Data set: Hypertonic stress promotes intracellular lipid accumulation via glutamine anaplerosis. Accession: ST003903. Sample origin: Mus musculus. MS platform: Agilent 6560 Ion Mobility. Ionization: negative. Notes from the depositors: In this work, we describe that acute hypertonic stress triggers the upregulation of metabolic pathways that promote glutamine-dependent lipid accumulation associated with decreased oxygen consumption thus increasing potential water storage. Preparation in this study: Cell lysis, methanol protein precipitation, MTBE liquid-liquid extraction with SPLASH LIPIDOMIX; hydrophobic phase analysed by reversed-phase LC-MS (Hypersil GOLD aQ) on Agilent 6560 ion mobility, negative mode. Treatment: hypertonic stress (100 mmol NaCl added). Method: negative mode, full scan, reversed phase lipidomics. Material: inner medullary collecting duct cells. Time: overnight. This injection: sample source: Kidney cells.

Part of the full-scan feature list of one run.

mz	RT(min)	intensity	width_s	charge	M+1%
829.0508	14.87	9.0e3	40	-	-
921.0586	14.87	8.8e3	17	-	-
875.0550	14.87	8.7e3	39	-	-
224.9987	14.87	8.4e3	21	-	-
667.5152	14.87	8.4e3	11	-	-
429.0148	14.88	1.1e4	46	-	-
461.0171	14.88	1.0e4	50	-	-
827.0514	14.88	9.4e3	41	-	-
975.0644	14.88	8.7e3	15	-	-
477.0195	14.90	1.2e4	68	-	-
1207.8040	14.90	1.1e4	5	-	-
457.0187	14.90	1.0e4	12	-	-
1144.9278	14.90	9.8e3	25	-	-
285.2066	14.90	8.5e3	9	-	-
931.0609	14.90	8.2e3	16	-	-
228.9910	14.90	7.7e3	5	-	-
775.5808	14.92	1.3e4	12	-	-
242.9907	14.92	1.3e4	17	-	-
369.0048	14.92	1.2e4	47	-	-
425.0125	14.92	1.0e4	50	-	-
831.0524	14.92	9.8e3	42	-	-
565.5538	14.92	9.7e3	40	-	-
881.0564	14.92	9.6e3	30	-	-
806.7411	14.92	8.9e3	6	-	-
703.6601	14.92	8.8e3	5	-	-
893.7814	14.92	8.4e3	41	-	-
999.0647	14.92	7.8e3	5	-	-
995.0660	14.92	7.7e3	18	-	-
691.6588	14.93	2.1e4	21	-	-
922.6594	14.93	1.9e4	7	1	60
807.7425	14.93	1.7e4	29	1	57
847.7794	14.93	1.6e4	100	1	73
861.7830	14.93	1.6e4	35	-	-
579.5355	14.93	1.3e4	11	-	-
877.7848	14.93	1.2e4	75	-	-
919.8217	14.93	1.1e4	88	-	-
820.7467	14.93	1.1e4	41	-	-
244.9853	14.93	1.1e4	25	-	-
335.0037	14.93	1.0e4	30	-	-
917.8199	14.93	1.0e4	30	-	-
321.0081	14.93	9.8e3	28	-	-
943.0612	14.93	9.8e3	31	-	-
649.6152	14.93	9.7e3	13	-	-
507.4782	14.93	9.4e3	63	-	-
921.8143	14.93	9.0e3	50	-	-
919.0585	14.93	8.6e3	32	-	-
271.1909	14.93	8.3e3	11	-	-
808.6638	14.95	2.4e4	9	1	62
866.5919	14.95	2.3e4	10	1	58
896.6473	14.95	2.3e4	7	1	59
640.5888	14.95	1.5e4	4	-	-
815.5646	14.95	1.3e4	5	-	-
833.7635	14.95	1.3e4	18	-	-
759.7214	14.95	1.2e4	10	-	-
735.6936	14.95	1.2e4	10	-	-
485.0183	14.95	1.1e4	50	-	-
597.0303	14.95	1.1e4	56	-	-
831.7687	14.95	1.1e4	22	-	-
859.7750	14.95	1.1e4	17	-	-
507.0220	14.95	1.1e4	28	-	-
289.0075	14.95	1.0e4	29	-	-
963.8523	14.95	1.0e4	14	-	-
813.0516	14.95	1.0e4	37	-	-
409.0119	14.95	1.0e4	39	-	-
379.0092	14.95	9.9e3	47	-	-
245.0027	14.95	9.8e3	13	-	-
961.8479	14.95	9.6e3	14	-	-
790.7356	14.95	9.2e3	22	-	-
929.0609	14.95	8.9e3	29	-	-
945.0602	14.95	8.9e3	25	-	-
951.0603	14.95	8.8e3	12	-	-
935.0601	14.95	8.7e3	31	-	-
273.0086	14.95	8.7e3	17	-	-
927.0612	14.95	8.4e3	31	-	-
935.8202	14.95	8.4e3	20	-	-
965.0619	14.95	7.7e3	34	-	-
499.0196	14.97	1.2e4	50	-	-
875.7899	14.97	1.2e4	76	-	-
451.0156	14.97	1.2e4	24	-	-
192.9908	14.97	1.1e4	24	-	-
403.0113	14.97	1.1e4	41	-	-
276.9967	14.97	1.1e4	28	-	-
819.0506	14.97	1.0e4	44	-	-
311.1690	14.97	9.9e3	14	-	-
411.0135	14.97	9.7e3	25	-	-
933.8216	14.97	9.5e3	8	-	-
947.8442	14.97	9.5e3	8	-	-
785.0483	14.97	9.4e3	63	-	-
895.0552	14.97	9.3e3	32	-	-
667.0373	14.97	9.3e3	53	-	-
292.9986	14.97	9.2e3	22	-	-
607.5676	14.97	9.1e3	24	-	-
885.0563	14.97	9.0e3	61	-	-
923.0593	14.97	9.0e3	30	-	-
893.0570	14.97	8.8e3	33	-	-
963.0649	14.97	8.7e3	15	-	-
891.7937	14.97	8.7e3	26	-	-
913.0589	14.97	8.7e3	29	-	-
947.0634	14.97	8.4e3	21	-	-
917.0588	14.97	8.3e3	38	-	-
909.0583	14.97	8.2e3	37	-	-
287.0002	14.98	1.2e4	14	-	-
353.0073	14.98	1.2e4	40	-	-
905.8133	14.98	1.2e4	77	-	-
693.0381	14.98	1.1e4	56	-	-
337.0066	14.98	1.1e4	34	-	-
1194.9228	14.98	1.1e4	48	-	-
419.0148	14.98	1.1e4	65	-	-
849.0597	14.98	1.1e4	8	-	-
327.0040	14.98	1.0e4	24	-	-
795.0456	14.98	1.0e4	40	-	-
727.0408	14.98	9.9e3	54	-	-
861.0535	14.98	9.7e3	40	-	-
857.0539	14.98	9.7e3	62	-	-
283.0045	14.98	9.5e3	25	-	-
833.0510	14.98	9.5e3	13	-	-
845.7680	14.98	9.4e3	27	-	-
763.0443	14.98	9.3e3	22	-	-
891.0567	14.98	9.3e3	34	-	-
957.0621	14.98	8.2e3	36	-	-
689.6800	15.00	2.5e4	11	1	58
936.6675	15.00	2.2e4	10	1	61
819.7437	15.00	1.9e4	40	-	-
239.0596	15.00	1.4e4	6	-	-
264.9955	15.00	1.3e4	10	-	-
757.0456	15.00	1.2e4	20	-	-
365.0113	15.00	1.2e4	42	-	-
783.0470	15.00	1.1e4	53	-	-
247.0000	15.00	1.1e4	31	-	-
793.0486	15.00	1.0e4	43	-	-
695.0349	15.00	1.0e4	57	-	-
274.9982	15.00	9.7e3	25	-	-
263.0035	15.00	9.7e3	16	-	-
257.0030	15.00	9.7e3	21	-	-
457.0165	15.00	9.6e3	11	-	-
295.0004	15.00	9.4e3	21	-	-
343.0069	15.00	9.2e3	7	-	-
897.0569	15.00	9.1e3	36	-	-
981.0630	15.00	8.5e3	18	-	-
937.0608	15.00	8.1e3	39	-	-
165.0401	15.02	1.3e4	4	-	-
345.0063	15.02	1.1e4	26	-	-
523.0221	15.02	1.1e4	57	-	-
254.9951	15.02	1.0e4	14	-	-
267.0002	15.02	9.1e3	7	-	-
907.0570	15.02	8.5e3	30	-	-
359.0036	15.03	1.2e4	41	-	-
635.0348	15.03	9.7e3	59	-	-
663.0342	15.05	1.1e4	48	-	-
244.9952	15.05	1.1e4	5	-	-
230.9953	15.05	1.1e4	8	-	-
305.0057	15.05	1.1e4	9	-	-
297.0026	15.05	8.7e3	7	-	-
953.0604	15.05	8.0e3	5	-	-
770.6069	15.08	2.3e4	14	1	52
808.6127	15.08	1.8e4	24	1	70
836.6225	15.10	1.2e4	18	-	-
409.0090	15.10	8.0e3	8	-	-
1566.2378	15.12	2.0e4	9	1	91
732.5883	15.12	8.4e3	6	-	-
938.6520	15.12	7.8e3	9	-	-
273.0135	15.12	7.8e3	9	-	-
676.6260	15.13	2.2e4	7	1	63
954.6375	15.15	1.3e4	19	1	53
624.5931	15.15	1.3e4	5	-	-
1660.2907	15.17	1.6e4	9	1	101
691.6887	15.17	1.5e4	14	1	46
889.8278	15.17	1.3e4	125	-	-
891.8096	15.17	7.9e3	21	-	-
1634.2912	15.18	2.3e4	11	1	78
874.6693	15.18	2.1e4	18	-	-
929.6300	15.18	1.3e4	16	-	-
822.6380	15.18	1.3e4	20	-	-
935.8250	15.18	8.0e3	19	-	-
677.6518	15.22	8.5e3	8	-	-
975.8578	15.22	8.0e3	13	-	-
993.6492	15.22	7.9e3	12	-	-
771.6364	15.23	2.2e4	14	1	53
928.6274	15.23	2.1e4	18	-	-
728.6409	15.23	2.0e4	6	1	46
812.6168	15.23	1.7e4	11	1	54
1579.2674	15.23	1.1e4	8	1	90
778.7350	15.23	8.4e3	9	-	-
373.1869	15.27	7.7e3	10	-	-
773.7380	15.28	1.7e4	27	1	56
535.5452	15.28	1.3e4	25	-	-
875.6783	15.28	1.2e4	8	-	-
817.7667	15.30	1.1e4	36	-	-
1556.2331	15.30	9.1e3	5	1	109
850.6003	15.32	1.8e4	8	1	60
1595.2777	15.32	1.6e4	10	1	108
1530.2164	15.32	9.8e3	5	1	110
1514.1847	15.32	8.9e3	4	-	-
649.6160	15.32	8.1e3	23	-	-
243.1601	15.32	8.0e3	12	-	-
1598.2598	15.32	7.9e3	4	1	101
947.8486	15.33	8.3e3	18	-	-
731.5782	15.33	8.0e3	5	-	-
709.6098	15.35	2.3e4	9	1	50
1404.2080	15.35	2.0e4	6	1	100
861.7898	15.35	1.7e4	37	1	57
1505.2902	15.35	1.0e4	5	1	114
718.6346	15.37	2.2e4	9	1	64
682.5912	15.37	1.8e4	9	-	-
1479.2773	15.37	1.6e4	6	1	90
1379.1912	15.37	1.1e4	4	1	127
129.0189	15.37	9.6e3	12	-	-
1190.7684	15.37	8.5e3	12	-	-
656.5748	15.38	1.8e4	5	-	-
244.9868	15.38	1.2e4	14	-	-
173.0453	15.38	9.7e3	21	-	-
1598.2877	15.38	9.0e3	5	-	-
289.0063	15.38	8.7e3	9	-	-
810.6353	15.40	2.3e4	15	1	60
734.7091	15.40	1.1e4	29	-	-
273.0107	15.40	1.1e4	12	-	-
304.9977	15.40	8.8e3	6	-	-
1572.2776	15.42	2.1e4	13	1	49
1545.2563	15.42	1.7e4	14	1	81
239.0593	15.42	1.3e4	5	-	-
869.6695	15.43	2.0e4	7	-	-
1189.7649	15.43	1.2e4	22	-	-
241.0078	15.43	1.2e4	39	-	-
285.2068	15.43	9.4e3	25	-	-
267.0001	15.45	8.6e3	8	-	-
852.6143	15.46	1.7e4	9	1	54
715.6966	15.46	1.4e4	10	-	-
830.6038	15.48	1.4e4	24	-	-
762.5648	15.48	8.1e3	7	-	-
789.7626	15.50	2.1e4	15	1	51
327.0015	15.50	9.7e3	12	-	-
985.0646	15.50	7.7e3	9	-	-
703.6939	15.51	1.3e4	24	-	-
419.0115	15.51	1.2e4	14	-	-
521.0202	15.51	9.8e3	17	-	-
329.1605	15.51	8.2e3	4	-	-
894.6253	15.53	1.2e4	7	-	-
264.9954	15.53	1.1e4	7	-	-
882.7029	15.53	1.0e4	6	-	-
735.7117	15.53	9.2e3	7	-	-
1015.0646	15.53	8.6e3	8	-	-
549.5595	15.55	1.4e4	25	-	-
305.0198	15.55	1.0e4	7	-	-
607.6001	15.55	9.6e3	28	-	-
607.5666	15.55	9.1e3	7	-	-
216.9912	15.55	9.1e3	22	-	-
1035.0646	15.55	8.0e3	14	-	-
868.6078	15.56	2.3e4	13	1	55
273.0133	15.56	1.1e4	10	-	-
833.7735	15.56	8.6e3	5	-	-
1013.0671	15.56	7.8e3	8	-	-
369.0023	15.58	1.3e4	22	-	-
593.5832	15.58	8.6e3	27	-	-
186.9993	15.58	8.5e3	6	-	-
721.6689	15.58	8.2e3	15	-	-
669.6231	15.60	1.8e4	6	-	-
474.2854	15.60	1.4e4	176	-	-
796.6217	15.60	1.3e4	8	1	67
605.0310	15.60	1.0e4	77	-	-
947.8584	15.60	8.9e3	19	-	-
1071.0700	15.60	8.0e3	28	-	-
1077.0703	15.60	7.6e3	9	-	-
695.0348	15.61	1.2e4	32	-	-
271.1911	15.61	1.0e4	15	-	-
337.0275	15.61	9.7e3	12	-	-
1021.0661	15.61	8.0e3	15	-	-
523.0223	15.63	1.2e4	46	-	-
1045.0673	15.63	8.3e3	26	-	-
961.8638	15.63	7.7e3	9	-	-
984.7412	15.65	2.5e4	8	1	66
383.0116	15.65	1.6e4	49	-	-
749.0454	15.65	1.1e4	104	-	-
706.6371	15.66	2.1e4	9	1	62
283.0041	15.66	1.3e4	24	-	-
407.0108	15.66	1.3e4	51	-	-
379.0094	15.66	1.2e4	57	-	-
762.5649	15.66	9.8e3	5	-	-
155.0712	15.66	9.6e3	11	-	-
645.0306	15.68	1.2e4	32	-	-
218.9879	15.68	1.0e4	28	-	-
1043.0670	15.68	8.3e3	23	-	-
731.7264	15.70	1.8e4	14	-	-
901.6685	15.70	1.4e4	13	-	-
411.0128	15.70	1.2e4	46	-	-
263.0031	15.70	1.2e4	51	-	-
266.9995	15.70	1.1e4	29	-	-
798.6338	15.70	1.0e4	5	-	-
981.0633	15.70	9.9e3	24	-	-
1015.0656	15.70	8.4e3	27	-	-
597.0294	15.71	1.4e4	77	-	-
252.9907	15.71	9.5e3	15	-	-
235.0009	15.71	9.5e3	10	-	-
917.8440	15.71	8.3e3	8	-	-
772.6231	15.73	2.3e4	12	1	51
241.0063	15.73	1.2e4	24	-	-
243.1600	15.73	8.3e3	8	-	-
1055.0694	15.73	8.0e3	15	-	-
1027.0676	15.73	7.9e3	9	-	-
771.6376	15.75	1.3e4	4	-	-
806.6233	15.75	1.2e4	16	-	-
993.0650	15.75	9.4e3	40	-	-
1033.0625	15.75	8.5e3	12	-	-
652.6246	15.76	2.0e4	6	-	-
401.0092	15.76	1.6e4	63	-	-
301.0049	15.76	1.5e4	64	-	-
817.5801	15.76	1.4e4	10	-	-
285.0003	15.76	1.2e4	46	-	-
875.6596	15.76	1.1e4	11	-	-
219.0039	15.76	1.0e4	35	-	-
251.0039	15.76	9.7e3	9	-	-
295.0000	15.78	1.2e4	40	-	-
315.0063	15.78	1.1e4	56	-	-
255.0054	15.78	1.1e4	7	-	-
228.9911	15.78	1.0e4	35	-	-
1063.0654	15.78	7.8e3	15	-	-
761.7359	15.80	2.4e4	12	1	59
983.7314	15.80	1.7e4	9	-	-
260.9999	15.80	9.9e3	17	-	-
1035.0672	15.80	8.9e3	19	-	-
1057.0671	15.80	8.4e3	13	-	-
443.0161	15.81	1.2e4	50	-	-
347.0063	15.81	1.1e4	42	-	-
931.8646	15.81	9.5e3	6	-	-
439.0144	15.83	1.3e4	39	-	-
220.9849	15.83	8.4e3	15	-	-
896.6743	15.85	2.3e4	29	1	58
1191.7803	15.85	2.3e4	22	1	71
1035.7631	15.85	1.6e4	13	1	68
296.9969	15.85	1.3e4	9	-	-
1012.7708	15.85	1.1e4	9	-	-
964.7003	15.85	8.6e3	6	-	-
1039.0687	15.85	8.2e3	25	-	-
330.9985	15.86	1.6e4	49	-	-
242.9897	15.86	1.5e4	42	-	-
847.0525	15.86	1.2e4	96	-	-
1021.0675	15.86	8.6e3	33	-	-
814.6333	15.88	2.3e4	9	1	59
817.7970	15.88	1.9e4	31	1	63
1165.7642	15.88	1.8e4	23	1	64
513.0211	15.88	1.4e4	52	-	-
353.0087	15.88	1.2e4	51	-	-
337.0277	15.88	1.2e4	10	-	-
815.7849	15.88	1.2e4	22	-	-
327.0038	15.88	1.1e4	47	-	-
271.0027	15.88	1.0e4	30	-	-
1011.0661	15.88	9.1e3	33	-	-
776.5473	15.88	8.7e3	19	-	-
1027.0657	15.88	8.4e3	19	-	-
1059.0665	15.88	8.1e3	15	-	-
631.0268	15.90	1.3e4	67	-	-
304.9971	15.90	1.2e4	16	-	-
212.9980	15.90	8.9e3	17	-	-
852.6135	15.91	1.8e4	7	-	-
938.6835	15.91	1.7e4	17	1	77
830.5922	15.91	1.6e4	91	1	56
997.0646	15.91	9.7e3	36	-	-
1041.0703	15.91	8.4e3	9	-	-
229.1440	15.91	7.9e3	8	-	-
194.9891	15.93	2.3e4	154	-	-
345.0046	15.93	1.4e4	48	-	-
297.0016	15.93	1.3e4	47	-	-
873.0542	15.93	1.1e4	97	-	-
1025.0671	15.93	8.8e3	31	-	-
433.0139	15.95	1.6e4	46	-	-
495.0173	15.95	1.3e4	55	-	-
1061.0648	15.95	8.6e3	7	-	-
1073.0686	15.95	8.2e3	7	-	-
1019.0657	15.95	8.1e3	36	-	-
144.9918	15.96	2.0e4	478	-	-
988.7693	15.96	1.2e4	11	-	-
305.0204	15.96	1.2e4	18	-	-
861.0535	15.96	1.1e4	32	-	-
905.8406	15.96	8.4e3	27	-	-
1037.0693	15.96	8.4e3	23	-	-
241.0082	15.98	1.5e4	33	-	-
273.0097	15.98	1.4e4	46	-	-
369.0348	15.98	9.3e3	8	-	-
1007.0658	15.98	8.9e3	36	-	-
663.6298	15.98	8.3e3	32	-	-
173.0453	15.98	8.3e3	10	-	-
216.9928	16.00	9.0e3	11	-	-
776.7561	16.00	8.9e3	18	-	-
961.8738	16.00	8.6e3	16	-	-
940.6857	16.01	2.2e4	14	1	58
760.6218	16.03	1.8e4	8	-	-
982.6681	16.03	9.5e3	9	-	-
259.1185	16.03	9.0e3	18	-	-
577.5921	16.05	1.4e4	27	-	-
903.8257	16.05	1.1e4	108	-	-
891.8333	16.05	1.0e4	20	-	-
876.6810	16.06	2.4e4	19	1	50
829.7994	16.06	2.0e4	13	1	67
831.8084	16.08	1.8e4	11	1	48
1687.3640	16.08	1.4e4	10	1	94
956.6565	16.08	1.0e4	13	-	-
806.7662	16.08	8.7e3	9	-	-
591.5719	16.08	8.6e3	12	-	-
995.6647	16.10	1.3e4	20	-	-
854.6579	16.10	1.0e4	5	-	-
549.5261	16.10	8.2e3	15	-	-
